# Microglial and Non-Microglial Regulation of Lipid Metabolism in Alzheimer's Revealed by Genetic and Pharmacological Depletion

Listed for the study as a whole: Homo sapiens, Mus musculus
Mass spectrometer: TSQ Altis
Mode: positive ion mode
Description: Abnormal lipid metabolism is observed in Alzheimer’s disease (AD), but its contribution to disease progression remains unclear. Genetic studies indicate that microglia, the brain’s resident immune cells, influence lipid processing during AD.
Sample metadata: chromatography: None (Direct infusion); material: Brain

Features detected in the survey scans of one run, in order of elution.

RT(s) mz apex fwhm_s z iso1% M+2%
39 577.6 3.3e5 14 - - -
40 869.2 3.3e5 4 - - -
40 912.1 3.0e5 3 - - -
40 501.2 6.5e5 4 - - -
40 668.3 3.6e5 8 - - -
40 627.5 3.4e5 15 - - -
40 585.9 3.0e5 20 - - -
41 619.1 5.3e5 6 - - -
41 621.4 4.2e5 27 - - -
41 620.3 3.9e5 10 - - -
42 503.2 6.7e5 7 - - -
42 507.1 5.1e5 8 - - -
42 504.1 4.3e5 4 - - -
42 563.0 3.2e5 5 - - -
42 588.3 4.7e5 13 - - -
42 596.8 4.0e5 14 - - -
43 582.8 5.1e5 10 - - -
43 546.1 4.3e5 5 - - -
43 554.1 4.2e5 14 - - -
43 883.7 3.6e5 7 - - -
43 617.0 3.5e5 259 - - -
43 974.5 3.4e5 9 - - -
43 666.3 3.3e5 5 - - -
43 966.7 3.1e5 6 - - -
43 760.0 7.8e5 3 - - -
43 530.9 5.7e5 9 - - -
43 529.1 4.7e5 12 - - -
43 888.5 4.5e5 265 - - -
43 552.3 4.2e5 5 - - -
43 651.0 4.0e5 4 - - -
43 732.1 4.0e5 4 - - -
43 640.9 3.9e5 15 - - -
43 860.9 3.9e5 4 - - -
43 530.1 3.8e5 12 - - -
43 583.4 3.5e5 6 - - -
43 950.5 3.4e5 6 - - -
43 671.8 3.3e5 4 - - -
43 670.9 3.2e5 16 - - -
43 719.0 3.0e5 4 - - -
43 535.3 3.0e5 8 - - -
44 527.1 6.9e5 4 - - -
44 528.1 5.2e5 11 - - -
44 529.4 4.9e5 3 - - -
44 610.2 4.2e5 9 - - -
44 575.6 3.8e5 7 - - -
44 944.1 3.6e5 4 - - -
44 613.1 3.2e5 13 - - -
44 609.4 3.1e5 5 - - -
44 601.8 3.0e5 8 - - -
44 868.4 4.1e5 14 1 80 -
44 885.4 3.6e5 9 - - -
44 659.0 3.6e5 7 - - -
44 983.4 3.5e5 5 - - -
44 576.7 3.4e5 8 - - -
44 719.8 3.3e5 6 - - -
44 968.0 3.3e5 12 - - -
44 901.5 3.1e5 45 - - -
44 687.9 3.0e5 5 - - -
44 856.9 3.0e5 4 - - -
45 675.0 5.2e5 7 - - -
45 778.9 4.6e5 9 - - -
45 605.0 4.2e5 6 - - -
45 673.3 4.2e5 270 - - -
45 599.6 4.1e5 8 - - -
45 884.2 3.8e5 16 - - -
45 620.8 3.4e5 13 - - -
45 677.9 3.2e5 9 - - -
45 643.2 3.1e5 12 - - -
45 832.2 4.5e5 5 - - -
45 747.2 4.5e5 4 - - -
45 675.8 4.2e5 4 - - -
45 887.5 4.0e5 7 - - -
45 896.7 3.8e5 4 - - -
45 920.0 3.2e5 3 - - -
45 691.6 3.1e5 3 - - -
45 828.1 3.0e5 7 - - -
46 819.5 6.4e5 271 - - -
46 567.2 6.1e5 16 - - -
46 758.9 5.9e5 5 - - -
46 566.3 5.6e5 6 - - -
46 821.5 5.4e5 313 - - -
46 568.3 5.2e5 10 - - -
46 824.2 4.8e5 8 - - -
46 877.5 3.8e5 302 - - -
46 512.3 3.8e5 8 - - -
46 578.7 3.7e5 6 - - -
46 866.7 3.6e5 4 - - -
46 645.6 3.5e5 10 - - -
46 551.8 3.5e5 16 - - -
46 904.0 3.5e5 9 - - -
46 603.8 3.4e5 13 - - -
46 685.5 3.4e5 12 - - -
46 988.3 3.3e5 8 - - -
46 751.1 3.3e5 6 - - -
46 608.8 3.2e5 5 - - -
46 656.7 3.1e5 9 - - -
46 510.6 3.0e5 3 - - -
46 633.2 5.7e5 9 - - -
46 635.0 4.6e5 6 - - -
46 593.1 4.6e5 10 - - -
46 636.3 4.5e5 10 - - -
46 959.7 4.2e5 10 1 93 -
46 982.6 4.1e5 6 - - -
46 569.6 4.1e5 14 - - -
46 554.4 3.8e5 8 - - -
46 733.8 3.7e5 7 - - -
46 706.0 3.6e5 7 - - -
46 622.5 3.6e5 19 - - -
46 639.9 3.5e5 7 - - -
46 853.0 3.4e5 4 - - -
46 943.6 3.3e5 257 - - -
46 958.6 3.3e5 5 - - -
46 668.0 3.3e5 8 - - -
46 704.0 3.2e5 5 - - -
46 944.9 3.2e5 11 - - -
46 965.5 3.1e5 8 - - -
47 916.7 5.7e5 5 - - -
47 919.4 4.6e5 7 1 81 -
47 583.0 4.6e5 4 - - -
47 728.7 4.3e5 8 1 62 -
47 650.7 4.1e5 3 - - -
47 845.1 4.0e5 7 - - -
47 878.3 4.0e5 3 - - -
47 879.4 3.9e5 13 - - -
47 591.0 3.8e5 9 - - -
47 932.5 3.8e5 272 - - -
47 921.5 3.6e5 10 - - -
47 727.9 3.5e5 8 - - -
47 534.0 3.4e5 26 - - -
47 594.2 3.4e5 9 - - -
47 913.6 3.4e5 12 - - -
47 596.0 3.4e5 11 - - -
47 522.1 3.3e5 22 - - -
47 717.0 3.3e5 9 - - -
47 978.5 3.2e5 275 1 95 -
47 938.1 3.1e5 5 - - -
47 924.4 3.0e5 22 - - -
47 826.0 4.2e5 6 - - -
47 574.8 4.2e5 10 - - -
47 779.8 3.8e5 4 - - -
47 928.5 3.7e5 5 - - -
47 937.6 3.4e5 266 - - -
47 958.1 3.2e5 9 - - -
47 869.9 3.2e5 7 - - -
47 688.9 3.1e5 6 - - -
47 949.5 3.1e5 267 - - -
48 550.9 4.4e5 8 - - -
48 926.3 4.1e5 266 1 89 -
48 882.4 3.9e5 276 - - -
48 664.6 3.7e5 12 - - -
48 625.0 3.6e5 9 - - -
48 915.5 3.6e5 12 - - -
48 575.9 3.5e5 4 - - -
48 661.1 3.4e5 16 - - -
48 662.8 3.4e5 278 - - -
48 570.1 3.4e5 3 - - -
48 726.1 3.2e5 5 - - -
48 709.9 3.2e5 8 - - -
48 572.2 3.1e5 9 - - -
48 746.5 6.6e5 268 - - -
48 668.9 4.1e5 8 - - -
48 785.9 3.7e5 5 - - -
48 716.1 3.6e5 257 - - -
48 580.8 3.6e5 11 - - -
48 628.1 3.1e5 9 - - -
49 963.5 3.5e5 9 - - -
49 939.9 3.4e5 6 - - -
49 713.1 3.3e5 14 - - -
49 998.2 3.3e5 16 1 78 -
49 933.4 3.1e5 20 - - -
49 809.5 1.1e6 5 - - -
49 553.5 5.5e5 8 - - -
49 594.9 5.1e5 17 - - -
49 524.8 5.0e5 7 - - -
49 823.7 4.4e5 4 - - -
49 530.3 4.4e5 13 - - -
49 598.5 3.8e5 16 - - -
49 582.8 3.6e5 9 - - -
49 689.9 3.5e5 262 - - -
49 592.4 3.4e5 4 - - -
49 615.4 3.2e5 11 - - -
49 969.6 3.2e5 259 - - -
49 975.8 3.0e5 5 - - -
50 827.0 4.7e5 2 - - -
50 844.0 4.4e5 8 - - -
50 575.4 4.2e5 7 - - -
50 942.6 4.2e5 10 - - -
50 858.8 3.9e5 10 - - -
50 585.3 3.9e5 17 - - -
50 883.2 3.6e5 9 - - -
50 912.0 3.5e5 12 - - -
50 928.8 3.3e5 10 - - -
50 555.2 3.2e5 16 - - -
50 980.3 3.1e5 261 - - -
50 939.4 3.1e5 260 - - -
50 966.5 3.1e5 10 - - -
50 719.4 6.0e5 3 - - -
50 702.4 3.7e5 277 - - -
50 718.0 3.6e5 5 - - -
50 584.2 3.5e5 21 - - -
50 977.3 3.4e5 10 - - -
51 870.7 8.8e5 2 1 70 -
51 730.1 6.1e5 5 - - -
51 872.5 5.5e5 10 - - -
51 834.9 4.5e5 3 1 68 -
51 876.8 3.7e5 5 - - -
51 914.1 3.6e5 5 - - -
51 721.1 3.6e5 11 - - -
51 935.5 3.3e5 266 - - -
51 690.8 3.2e5 258 - - -
51 801.5 9.9e5 7 - - -
51 554.8 3.9e5 6 - - -
51 685.9 3.3e5 14 - - -
51 659.4 3.3e5 5 - - -
51 526.7 3.1e5 3 - - -
51 893.4 3.1e5 10 - - -
52 597.6 4.2e5 19 - - -
52 931.7 3.5e5 282 - - -
52 971.2 3.1e5 3 - - -
52 647.8 5.4e5 7 - - -
52 649.4 3.6e5 16 - - -
52 925.7 3.6e5 9 - - -
52 962.5 3.5e5 266 - - -
52 906.7 3.4e5 258 - - -
52 911.3 3.4e5 265 - - -
52 586.5 3.4e5 17 - - -
52 912.6 3.2e5 272 - - -
52 587.5 3.2e5 10 - - -
52 991.6 3.1e5 267 - - -
52 535.9 3.1e5 6 - - -
52 668.4 3.0e5 290 - - -
53 575.2 4.5e5 10 - - -
53 635.7 3.4e5 13 - - -
53 954.4 3.4e5 18 - - -
53 627.2 3.4e5 5 - - -
53 663.8 3.2e5 10 - - -
53 728.4 3.1e5 302 - - -
53 903.5 3.1e5 270 - - -
53 645.2 4.9e5 7 1 61 -
53 822.3 4.9e5 5 - - -
53 854.7 4.3e5 4 - - -
53 731.7 3.8e5 11 - - -
53 644.7 3.5e5 250 - - -
53 649.9 3.5e5 11 - - -
53 540.8 3.4e5 18 - - -
53 957.1 3.2e5 3 - - -
53 867.8 3.0e5 3 - - -
54 894.5 4.3e5 263 - - -
54 868.5 3.9e5 265 - - -
54 512.0 3.9e5 8 - - -
54 833.1 3.7e5 8 - - -
54 566.9 3.6e5 7 - - -
54 953.5 3.5e5 293 - - -
54 555.3 3.5e5 2 - - -
54 607.2 3.5e5 8 - - -
54 943.8 3.3e5 5 - - -
54 580.2 3.0e5 13 - - -
54 603.0 4.2e5 10 - - -
54 554.2 4.2e5 10 - - -
54 750.9 3.4e5 5 - - -
54 655.7 3.3e5 7 - - -
54 937.0 3.2e5 252 - - -
54 860.9 3.1e5 10 - - -
55 806.8 6.7e5 2 - - -
55 748.2 5.3e5 259 - - -
55 666.3 4.8e5 250 - - -
55 747.2 4.6e5 6 - - -
55 665.4 4.6e5 248 - - -
55 890.3 4.2e5 6 - - -
55 667.4 3.9e5 273 - - -
55 664.8 3.9e5 297 - - -
55 573.7 3.7e5 30 - - -
55 875.5 3.6e5 255 - - -
55 727.2 3.4e5 6 - - -
55 713.4 3.4e5 292 - - -
55 577.6 3.3e5 10 - - -
55 745.5 6.5e5 262 - - -
55 863.4 5.4e5 260 - - -
55 563.3 4.1e5 11 - - -
55 595.7 3.9e5 14 - - -
55 913.7 3.8e5 5 1 87 -
55 895.4 3.7e5 282 - - -
55 569.2 3.7e5 15 - - -
55 964.5 3.6e5 256 1 77 -
55 732.8 3.6e5 5 - - -
55 970.5 3.3e5 260 - - -
55 652.2 3.3e5 267 - - -
55 573.0 3.2e5 12 - - -
55 581.3 3.2e5 19 - - -
55 656.7 3.1e5 258 - - -
55 576.8 3.1e5 5 - - -
55 546.4 3.0e5 14 - - -
55 905.5 3.0e5 20 - - -
55 958.7 3.0e5 271 - - -
56 633.5 6.1e5 7 - - -
56 653.0 5.2e5 8 - - -
56 634.5 5.0e5 5 1 63 -
56 632.3 4.8e5 9 - - -
56 551.3 4.4e5 20 - - -
56 827.4 4.3e5 262 - - -
56 869.5 3.8e5 255 - - -
56 892.2 3.7e5 247 - - -
56 631.1 3.6e5 5 - - -
56 973.0 3.3e5 267 - - -
56 916.4 3.2e5 12 1 80 -
56 704.9 3.2e5 268 - - -
56 647.3 3.1e5 18 - - -
56 543.0 3.0e5 5 - - -
56 757.3 4.0e5 5 - - -
56 922.6 3.9e5 9 - - -
56 907.7 3.9e5 267 - - -
56 829.6 3.8e5 249 - - -
56 514.9 3.7e5 7 - - -
56 654.4 3.5e5 274 - - -
56 556.4 3.4e5 10 - - -
56 677.0 3.3e5 12 - - -
56 615.6 3.3e5 258 - - -
56 539.1 3.1e5 6 - - -
56 925.6 3.0e5 2 - - -
57 701.5 7.6e5 3 - - -
57 753.1 6.1e5 4 - - -
57 736.6 4.6e5 3 - - -
57 636.3 4.0e5 268 - - -
57 535.1 3.9e5 17 - - -
57 592.0 3.4e5 12 - - -
57 915.4 3.3e5 257 - - -
57 542.1 3.0e5 18 - - -
57 519.0 3.0e5 5 - - -
57 549.2 6.6e5 15 - - -
57 535.4 4.5e5 5 - - -
57 594.4 3.9e5 7 - - -
57 590.9 3.9e5 11 - - -
57 919.8 3.4e5 259 - - -
57 891.6 3.3e5 18 - - -
57 918.5 3.3e5 278 - - -
57 661.5 3.2e5 254 - - -
57 715.0 3.2e5 16 - - -
57 974.0 3.0e5 259 - - -
57 560.9 3.0e5 5 - - -
58 712.5 8.7e5 6 - - -
58 710.9 7.9e5 248 - - -
58 711.7 7.9e5 5 - - -
58 750.4 4.7e5 262 - - -
58 638.6 3.9e5 260 - - -
58 746.1 3.9e5 249 - - -
58 990.5 3.4e5 2 - - -
58 532.5 3.2e5 5 - - -
58 974.7 3.1e5 10 - - -
58 628.7 3.0e5 247 - - -
58 886.2 3.0e5 6 1 87 -
58 820.6 6.2e5 274 - - -
58 571.0 6.2e5 3 - - -
58 908.6 5.9e5 245 1 89 -
58 593.1 5.1e5 7 - - -
58 550.3 4.5e5 14 - - -
58 929.2 3.8e5 3 - - -
58 846.8 3.7e5 246 - - -
58 665.8 3.5e5 9 - - -
58 687.5 3.5e5 249 - - -
58 727.5 3.5e5 274 - - -
58 979.2 3.3e5 259 - - -
58 646.4 3.1e5 3 - - -
58 546.0 3.0e5 3 - - -
59 509.2 1.3e6 19 1 35 -
59 820.1 5.6e5 3 - - -
59 537.3 4.7e5 10 - - -
59 536.3 3.9e5 5 - - -
59 513.2 3.6e5 11 - - -
59 710.0 3.5e5 4 - - -
59 881.6 3.4e5 272 - - -
59 870.3 3.0e5 265 - - -
59 703.1 3.0e5 261 - - -
59 505.2 7.2e5 22 - - -
59 757.5 5.3e5 274 - - -
59 932.9 4.3e5 250 1 78 -
59 610.0 4.1e5 246 - - -
59 610.9 4.0e5 3 - - -
59 636.8 3.9e5 5 - - -
59 861.4 3.9e5 259 - - -
59 912.4 3.8e5 258 1 84 -
59 884.7 3.6e5 276 1 63 -
59 596.3 3.5e5 7 - - -
59 599.7 3.4e5 5 - - -
59 984.6 3.2e5 252 - - -
59 889.5 3.1e5 246 - - -
60 803.6 7.0e5 288 - - -
60 746.8 5.8e5 247 - - -
60 944.5 4.7e5 260 - - -
60 866.3 3.7e5 246 - - -
60 716.6 3.4e5 251 - - -
60 602.6 3.4e5 251 - - -
60 887.7 3.3e5 13 - - -
60 955.8 3.2e5 243 - - -
60 684.2 4.2e5 244 - - -
60 609.6 3.3e5 252 - - -
60 718.1 3.2e5 247 - - -
60 925.6 3.1e5 243 - - -
60 898.4 3.0e5 245 - - -
301 650.3 3.6e5 255 - - -
301 677.4 3.2e5 274 - - -
